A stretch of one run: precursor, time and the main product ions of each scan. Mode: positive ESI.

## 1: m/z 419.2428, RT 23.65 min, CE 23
# m/z	Rel. Int.
71.0956	83
76.9836	93
85.9085	80
128.8504	91
218.7888	79
228.9692	88
284.1677	100
298.3125	88
311.6711	96
326.3020	88

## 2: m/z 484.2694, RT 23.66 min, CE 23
# m/z	Rel. Int.
70.0134	47
175.9732	55
182.7782	52
228.9626	69
259.1065	55
388.1553	49
468.7030	54
471.3401	56
484.2757	100

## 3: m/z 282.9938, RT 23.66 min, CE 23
# m/z	Rel. Int.
56.0270	51
67.0721	53
68.9779	53
111.8747	59
202.0891	100
228.9600	59

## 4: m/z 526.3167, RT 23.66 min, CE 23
# m/z	Rel. Int.
56.9973	86
113.8947	90
135.0304	77
135.0957	92
135.1049	97
260.1347	98
287.3053	85
387.1716	89
426.9804	100
453.9754	91

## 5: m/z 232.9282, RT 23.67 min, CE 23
# m/z	Rel. Int.
67.0171	12
67.0510	13
228.9684	100

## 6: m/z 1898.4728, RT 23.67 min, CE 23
# m/z	Rel. Int.
184.2598	83
191.1045	75
291.8199	85
300.2768	88
1529.9585	100
1792.4797	98
1841.8020	98

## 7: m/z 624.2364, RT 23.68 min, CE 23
# m/z	Rel. Int.
71.9802	51
72.9193	52
228.9689	100
349.9747	62
467.2599	57
498.8443	61

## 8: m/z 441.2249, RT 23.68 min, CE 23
# m/z	Rel. Int.
60.0150	4
66.0737	4
222.0141	4
228.9688	6
441.2242	100

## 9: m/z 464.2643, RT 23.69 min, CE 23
# m/z	Rel. Int.
104.0661	76
126.0917	81
160.9181	79
214.8430	79
337.3293	100
360.0522	80
371.1525	88

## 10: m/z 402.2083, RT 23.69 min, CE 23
# m/z	Rel. Int.
55.9518	67
56.9095	79
56.9113	73
60.0149	62
63.9896	69
63.9920	76
69.0613	73
88.9779	100
90.1206	87
245.9585	78
256.7816	78

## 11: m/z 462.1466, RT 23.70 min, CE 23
# m/z	Rel. Int.
55.9445	68
63.0105	76
63.9756	73
66.0315	76
145.8957	74
228.9693	100
373.1500	88
417.7507	81

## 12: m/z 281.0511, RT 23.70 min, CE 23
# m/z	Rel. Int.
55.0655	49
135.1207	65
228.9705	88
281.0523	100

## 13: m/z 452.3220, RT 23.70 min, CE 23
# m/z	Rel. Int.
54.7847	54
90.3507	62
113.2020	53
139.7288	59
139.7764	66
228.9659	100
355.4268	59

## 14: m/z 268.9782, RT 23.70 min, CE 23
# m/z	Rel. Int.
55.9644	100
114.0563	92
131.1538	100
163.8739	98

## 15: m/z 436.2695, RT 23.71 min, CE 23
# m/z	Rel. Int.
68.0859	77
105.9320	79
228.9608	100
352.9767	86
374.0130	84
392.3458	93
401.8735	80

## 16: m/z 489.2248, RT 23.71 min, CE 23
# m/z	Rel. Int.
74.9905	6
96.0486	6
157.0327	6
202.0890	11
228.9683	48
236.8549	7
489.2253	100

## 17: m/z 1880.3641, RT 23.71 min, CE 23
# m/z	Rel. Int.
228.9589	91
228.9709	88
843.6225	80
961.6570	100
1041.9019	71

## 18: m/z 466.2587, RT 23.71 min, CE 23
# m/z	Rel. Int.
53.4216	87
60.2581	100
60.3366	79
88.3835	94
180.7860	91
189.6012	97
449.8918	90

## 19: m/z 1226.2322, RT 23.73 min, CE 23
# m/z	Rel. Int.
228.9680	100
250.2128	77
309.6677	92
420.4672	87
606.8658	92

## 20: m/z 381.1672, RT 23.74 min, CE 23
# m/z	Rel. Int.
242.8926	6
257.0509	7
264.1848	6
307.0605	6
381.1670	100

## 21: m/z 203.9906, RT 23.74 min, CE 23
# m/z	Rel. Int.
46.9468	16
49.0638	15
126.9810	17
203.9902	100

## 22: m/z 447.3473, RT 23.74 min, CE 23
# m/z	Rel. Int.
59.9558	55
76.9416	48
78.9139	50
129.9905	49
202.0656	100
228.9642	78
273.7450	66
302.3198	59
378.3496	56

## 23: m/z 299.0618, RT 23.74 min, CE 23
# m/z	Rel. Int.
93.0390	72
135.0022	63
222.9986	64
225.1279	100
235.2638	67
245.1699	64
264.0640	67
290.9189	65

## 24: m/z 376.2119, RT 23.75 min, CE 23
# m/z	Rel. Int.
55.9246	50
87.8927	46
228.9586	98
228.9722	100
264.0792	45
295.8472	48
350.9794	45
376.2118	60

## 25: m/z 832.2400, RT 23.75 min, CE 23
# m/z	Rel. Int.
96.8723	7
102.1379	9
155.0911	8
155.1940	8
169.0299	7
188.9992	8
208.8512	8
221.0847	9
228.9606	12
239.0960	9
281.0516	22
299.0616	15
355.0696	100
414.3338	7
415.0364	9
429.0883	16
613.2242	8
690.1777	8

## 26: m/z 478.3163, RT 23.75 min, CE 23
# m/z	Rel. Int.
116.9440	50
122.0938	51
194.7832	60
202.0889	100
239.7658	48
311.9703	47

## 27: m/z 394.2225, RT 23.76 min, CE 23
# m/z	Rel. Int.
56.0520	19
123.9358	20
134.1054	21
139.1180	19
144.8304	23
189.2026	20
202.0781	100
203.0816	27
228.9618	28
340.2192	20
361.0110	24

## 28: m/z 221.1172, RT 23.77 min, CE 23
# m/z	Rel. Int.
90.9769	20
202.0779	21
203.0826	5
216.0218	5
221.1172	100

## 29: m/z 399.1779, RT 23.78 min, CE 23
# m/z	Rel. Int.
66.9394	2
202.0779	11
213.2001	2
228.9620	4
399.1777	100

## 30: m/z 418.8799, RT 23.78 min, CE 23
# m/z	Rel. Int.
69.0421	20
69.9195	18
116.0131	20
123.8698	17
168.0000	19
178.9604	22
202.0780	100
203.0815	20
228.9626	64
257.1887	19
347.9341	19
388.1951	22

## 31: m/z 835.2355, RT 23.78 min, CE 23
# m/z	Rel. Int.
100.9433	24
202.0781	100
209.8341	22
228.9639	26
253.1492	22
274.8136	19
330.1114	21
355.0695	39
356.0726	36
375.1724	19
430.3158	20
459.4679	19
507.8708	23
668.7420	20
683.4619	24
693.0663	24

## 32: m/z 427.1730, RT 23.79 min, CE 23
# m/z	Rel. Int.
77.9585	16
102.9952	16
154.1003	18
202.0775	100
329.1990	15
388.2856	17
425.2111	21
427.1732	80

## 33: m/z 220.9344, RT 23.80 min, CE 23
# m/z	Rel. Int.
74.0447	21
79.0630	14
87.0587	14
89.9516	15
90.9768	100
113.1269	14
118.9899	15
154.0241	15
159.1643	15
169.1610	16
202.0778	98

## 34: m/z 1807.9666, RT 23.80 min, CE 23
# m/z	Rel. Int.
176.6372	21
202.0771	100
209.1741	19
297.4189	20
524.8052	21
543.4789	25
858.1864	22
1229.7767	21
1473.0255	24

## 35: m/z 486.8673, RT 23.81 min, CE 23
# m/z	Rel. Int.
69.9634	89
84.9887	84
139.1413	92
177.2102	89
228.9621	100
481.8844	88

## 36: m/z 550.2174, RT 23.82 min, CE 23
# m/z	Rel. Int.
63.0121	43
67.0645	40
95.9487	40
118.9179	40
151.9410	46
200.8904	43
202.0655	86
228.9652	100
297.8930	41
399.8509	49

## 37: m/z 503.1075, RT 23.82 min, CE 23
# m/z	Rel. Int.
60.0104	24
62.0833	24
82.9751	28
149.0447	37
149.0648	28
167.0554	49
190.9795	24
281.0519	44
299.0625	100
359.0286	27
415.0374	80
438.4967	24

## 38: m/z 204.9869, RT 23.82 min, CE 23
# m/z	Rel. Int.
46.0431	16
56.9815	17
63.9652	15
64.9622	15
102.1098	14
105.1117	15
204.9871	100

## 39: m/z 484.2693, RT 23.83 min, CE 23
# m/z	Rel. Int.
69.9293	41
73.0238	38
144.9051	43
202.0657	98
203.0705	36
228.9633	69
484.2762	100

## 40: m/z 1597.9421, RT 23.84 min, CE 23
# m/z	Rel. Int.
171.2289	93
196.7690	93
202.4555	93
202.9109	85
209.7528	90
233.5533	91
275.3513	94
515.2454	100
903.3888	95
1394.5311	94

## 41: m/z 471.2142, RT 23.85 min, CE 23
# m/z	Rel. Int.
53.9654	19
72.0968	21
92.9962	18
228.9631	82
294.2568	19
471.2154	100

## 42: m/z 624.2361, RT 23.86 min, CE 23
# m/z	Rel. Int.
75.9190	48
106.8834	45
107.9671	44
108.9735	52
228.9650	100
266.1470	52
303.2139	53

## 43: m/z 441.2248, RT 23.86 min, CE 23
# m/z	Rel. Int.
54.9301	3
55.9452	3
88.9779	3
94.9311	3
198.1496	4
228.9588	6
228.9734	7
441.2243	100

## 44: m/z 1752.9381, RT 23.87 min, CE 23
# m/z	Rel. Int.
151.6534	46
191.9766	49
202.0890	100
233.9438	46
277.9463	45
322.0289	47
389.1636	56
1094.5592	61
1225.5377	57

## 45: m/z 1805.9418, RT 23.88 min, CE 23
# m/z	Rel. Int.
163.1437	23
165.0771	21
202.0889	35
228.9588	100
228.9751	58
287.6631	21
391.6396	20
399.0252	20
437.6647	20
453.0879	23
503.7004	21
990.0325	24
1755.0775	21

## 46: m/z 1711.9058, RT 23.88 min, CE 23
# m/z	Rel. Int.
191.1509	42
202.0889	75
212.3771	57
212.9368	48
228.9672	100
359.3559	41
489.7774	46
927.4886	46

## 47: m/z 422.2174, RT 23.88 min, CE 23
# m/z	Rel. Int.
60.9615	78
73.9309	75
194.0730	83
247.1803	74
294.1860	93
336.3743	92
379.1486	100

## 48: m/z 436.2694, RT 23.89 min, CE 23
# m/z	Rel. Int.
88.9782	75
90.1175	53
102.8692	55
117.0762	57
167.8930	54
171.9247	65
202.0657	100
228.9596	77
282.1723	57
357.9430	71
429.1174	59

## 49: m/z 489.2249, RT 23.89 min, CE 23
# m/z	Rel. Int.
59.0699	5
68.9443	4
122.9308	5
146.9808	5
149.0360	4
218.9055	5
228.9700	6
270.9585	5
285.9710	6
400.9836	6
489.2247	100

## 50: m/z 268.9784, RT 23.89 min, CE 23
# m/z	Rel. Int.
53.0953	68
55.1335	57
80.8162	69
82.7378	61
127.2910	65
160.2695	67
228.9583	79
228.9709	100

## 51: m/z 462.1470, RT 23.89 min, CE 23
# m/z	Rel. Int.
55.1252	60
58.4247	64
65.3587	70
123.4208	68
187.5653	66
228.9714	100
257.4592	67
307.0405	63
335.6165	68
347.2618	73

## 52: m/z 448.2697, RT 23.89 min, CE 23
# m/z	Rel. Int.
73.9545	100
91.9388	91
189.9496	95
212.8548	89
341.9131	79

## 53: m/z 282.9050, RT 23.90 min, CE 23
# m/z	Rel. Int.
84.0345	100
103.0197	77
152.0274	88
228.9611	88
246.9077	86
262.8072	85

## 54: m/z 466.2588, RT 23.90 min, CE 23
# m/z	Rel. Int.
53.8803	90
55.7626	90
68.9185	86
71.5647	84
80.3266	94
83.7447	85
159.9091	98
163.6684	100

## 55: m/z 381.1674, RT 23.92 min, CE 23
# m/z	Rel. Int.
106.9418	6
128.0869	5
154.8804	6
183.1268	6
190.9146	6
232.9181	6
291.6953	7
341.8667	6
381.1666	100

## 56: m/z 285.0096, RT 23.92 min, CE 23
# m/z	Rel. Int.
141.1584	90
200.9240	100

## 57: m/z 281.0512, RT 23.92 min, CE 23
# m/z	Rel. Int.
82.0464	37
169.0810	35
180.0774	36
188.9646	39
202.0657	68
208.2174	38
281.0509	100

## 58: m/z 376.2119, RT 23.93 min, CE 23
# m/z	Rel. Int.
137.8402	22
162.1741	27
166.9232	22
228.9649	100

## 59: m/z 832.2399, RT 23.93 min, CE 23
# m/z	Rel. Int.
146.9954	9
189.0187	8
218.8801	8
221.0838	10
228.9639	13
239.0960	14
281.0512	17
284.0859	9
284.7419	9
299.0621	27
341.0175	10
355.0703	100
364.4017	8
365.0038	8
415.0385	19
429.0887	16
503.1084	11
538.8134	10

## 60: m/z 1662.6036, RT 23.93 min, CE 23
# m/z	Rel. Int.
185.2458	10
202.9271	11
228.9652	100
245.6521	11
333.9026	11
340.4141	12
393.8736	10
544.7446	11

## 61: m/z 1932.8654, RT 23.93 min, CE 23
# m/z	Rel. Int.
224.2646	100
228.9716	79
261.0782	87
296.1406	80
449.7802	83
564.4764	86
639.7864	84
1568.1787	90

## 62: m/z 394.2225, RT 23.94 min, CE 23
# m/z	Rel. Int.
53.2247	67
53.3644	59
80.8222	59
121.2247	65
121.3926	60
128.8247	68
215.8534	70
228.9647	100
298.5816	63

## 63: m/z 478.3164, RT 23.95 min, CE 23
# m/z	Rel. Int.
148.0534	80
170.9034	100
196.9778	80
264.0871	97

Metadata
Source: Homo sapiens
Instrument: Thermo Orbitrap Exploris 240
Time: 48 hours post infection
Material: cultured fibroblast cells
Strain: HFF-hTERT fibroblasts
Treatment: HCMV infection (TB40/E-GFP)
Sample: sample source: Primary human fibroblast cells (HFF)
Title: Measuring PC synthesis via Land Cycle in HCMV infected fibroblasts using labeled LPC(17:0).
